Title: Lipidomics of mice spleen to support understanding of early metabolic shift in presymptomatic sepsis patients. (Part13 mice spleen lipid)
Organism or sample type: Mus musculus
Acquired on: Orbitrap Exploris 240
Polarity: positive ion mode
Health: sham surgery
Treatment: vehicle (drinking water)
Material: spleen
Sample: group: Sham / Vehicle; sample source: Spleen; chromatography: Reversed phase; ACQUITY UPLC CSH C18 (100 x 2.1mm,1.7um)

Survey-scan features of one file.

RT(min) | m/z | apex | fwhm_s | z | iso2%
14.68 | 1443.098 | 3.6e5 | 3 | 2 | -
14.68 | 1427.371 | 2.9e5 | 3 | 1 | -
14.68 | 355.070 | 2.7e5 | 5 | - | -
14.68 | 629.196 | 2.0e5 | 12 | 1 | -
14.68 | 1457.415 | 1.9e5 | 3 | 1 | 104
14.68 | 396.332 | 1.8e5 | 46 | - | -
14.69 | 846.695 | 6.6e5 | 5 | 1 | 26
14.69 | 1387.285 | 2.9e5 | 4 | - | -
14.69 | 499.314 | 1.8e5 | 12 | - | -
14.71 | 872.710 | 4.2e5 | 9 | 1 | -
14.71 | 220.935 | 2.1e5 | 91 | - | -
14.74 | 1200.410 | 2.8e5 | 4 | - | -
14.74 | 1361.307 | 2.4e5 | 12 | 1 | -
14.75 | 967.263 | 8.7e5 | 3 | 1 | 51
14.75 | 1201.411 | 3.7e5 | 3 | 1 | 55
14.75 | 996.310 | 3.4e5 | 4 | 1 | 89
14.75 | 1186.377 | 1.9e5 | 3 | 1 | -
14.76 | 966.263 | 8.8e5 | 3 | - | -
14.76 | 1357.315 | 7.0e5 | 23 | 1 | 85
14.76 | 1413.372 | 4.3e5 | 10 | 1 | 95
14.76 | 670.598 | 2.8e5 | 5 | 1 | -
14.76 | 904.758 | 2.6e5 | 7 | 1 | -
14.76 | 922.724 | 2.1e5 | 5 | 1 | -
14.77 | 607.566 | 1.7e6 | 4 | 1 | 10
14.77 | 670.634 | 1.2e6 | 3 | 1 | -
14.77 | 1473.334 | 6.5e5 | 9 | 1 | 96
14.77 | 696.614 | 6.1e5 | 4 | 1 | 29
14.77 | 698.666 | 5.2e5 | 4 | 1 | -
14.77 | 625.577 | 5.1e5 | 3 | 1 | -
14.77 | 846.293 | 4.8e5 | 3 | 1 | 72
14.77 | 1472.337 | 4.3e5 | 12 | - | -
14.77 | 705.517 | 3.7e5 | 4 | 1 | -
14.77 | 932.789 | 2.7e5 | 7 | 1 | -
14.77 | 738.660 | 2.5e5 | 4 | - | -
14.77 | 701.569 | 2.3e5 | 4 | - | -
14.77 | 668.619 | 2.3e5 | 5 | - | -
14.77 | 777.516 | 2.2e5 | 3 | - | -
14.77 | 960.821 | 2.1e5 | 5 | 1 | -
14.77 | 986.838 | 2.1e5 | 6 | - | -
14.77 | 937.745 | 2.1e5 | 5 | 1 | -
14.78 | 684.650 | 1.5e6 | 3 | 1 | 9
14.78 | 341.305 | 1.0e6 | 3 | 1 | -
14.78 | 715.546 | 6.1e5 | 4 | 1 | 32
14.78 | 1288.102 | 4.3e5 | 3 | 1 | -
14.78 | 709.527 | 4.2e5 | 4 | 1 | -
14.78 | 752.677 | 4.2e5 | 3 | 1 | -
14.78 | 930.773 | 3.3e5 | 7 | 1 | -
14.78 | 1309.386 | 2.7e5 | 3 | 1 | -
14.78 | 732.540 | 2.7e5 | 4 | 1 | -
14.78 | 935.731 | 2.5e5 | 6 | 1 | -
14.78 | 909.717 | 2.1e5 | 8 | 1 | -
14.78 | 1426.445 | 1.9e5 | 3 | 1 | -
14.78 | 1040.245 | 1.8e5 | 4 | - | -
14.78 | 1308.386 | 1.8e5 | 3 | - | -
14.78 | 916.795 | 1.8e5 | 7 | - | -
14.79 | 1487.262 | 2.1e5 | 10 | - | -
14.80 | 722.630 | 2.0e5 | 7 | 1 | -
14.82 | 688.639 | 4.4e5 | 3 | 1 | -
14.82 | 893.281 | 1.9e5 | 3 | 1 | -
14.83 | 1206.292 | 2.2e6 | 5 | - | -
14.83 | 1368.183 | 1.1e6 | 3 | 1 | -
14.83 | 1425.247 | 9.0e5 | 3 | 1 | 82
14.83 | 1424.245 | 5.6e5 | 4 | - | -
14.83 | 1236.324 | 2.7e5 | 4 | 1 | -
14.83 | 1289.405 | 2.3e5 | 3 | - | -
14.83 | 888.765 | 2.0e5 | 11 | - | -
14.85 | 1326.321 | 1.2e6 | 7 | 1 | 30
14.85 | 1304.424 | 8.5e5 | 3 | 1 | 98
14.85 | 1290.419 | 7.6e5 | 3 | 1 | -
14.85 | 1160.183 | 4.5e5 | 3 | 1 | 72
14.85 | 1303.419 | 4.3e5 | 3 | - | -
14.85 | 1249.234 | 3.8e5 | 4 | 1 | -
14.85 | 1159.183 | 3.2e5 | 4 | - | -
14.85 | 802.389 | 3.2e5 | 3 | - | -
14.85 | 634.649 | 3.1e5 | 5 | - | -
14.85 | 1284.325 | 3.0e5 | 4 | 1 | 88
14.85 | 1263.587 | 2.8e5 | 3 | 1 | -
14.85 | 1294.285 | 2.4e5 | 5 | - | -
14.85 | 1310.304 | 2.4e5 | 5 | - | -
14.85 | 898.724 | 2.2e5 | 5 | 1 | -
14.85 | 707.739 | 2.0e5 | 3 | - | -
14.85 | 1308.304 | 1.9e5 | 5 | - | -
14.86 | 908.790 | 2.4e5 | 9 | - | -
14.86 | 997.310 | 2.2e5 | 3 | 1 | -
14.86 | 996.309 | 1.9e5 | 3 | - | -
14.87 | 1458.231 | 1.7e6 | 11 | - | -
14.87 | 1488.260 | 2.0e5 | 7 | - | -
14.87 | 676.661 | 1.9e5 | 4 | - | -
14.88 | 1279.333 | 1.1e6 | 4 | 1 | 75
14.88 | 1278.332 | 7.7e5 | 4 | - | -
14.88 | 1335.396 | 4.1e5 | 3 | - | -
14.88 | 1465.229 | 2.9e5 | 11 | 1 | -
14.88 | 1204.349 | 2.7e5 | 4 | 1 | -
14.89 | 1036.341 | 4.2e5 | 4 | 1 | 86
14.89 | 1334.395 | 2.8e5 | 3 | - | -
14.90 | 688.601 | 4.5e5 | 3 | 1 | -
14.90 | 1412.372 | 3.1e5 | 15 | - | -
14.91 | 723.734 | 1.4e6 | 5 | 1 | 13
14.91 | 632.634 | 1.2e6 | 5 | 1 | -
14.91 | 709.720 | 2.4e5 | 4 | 1 | -
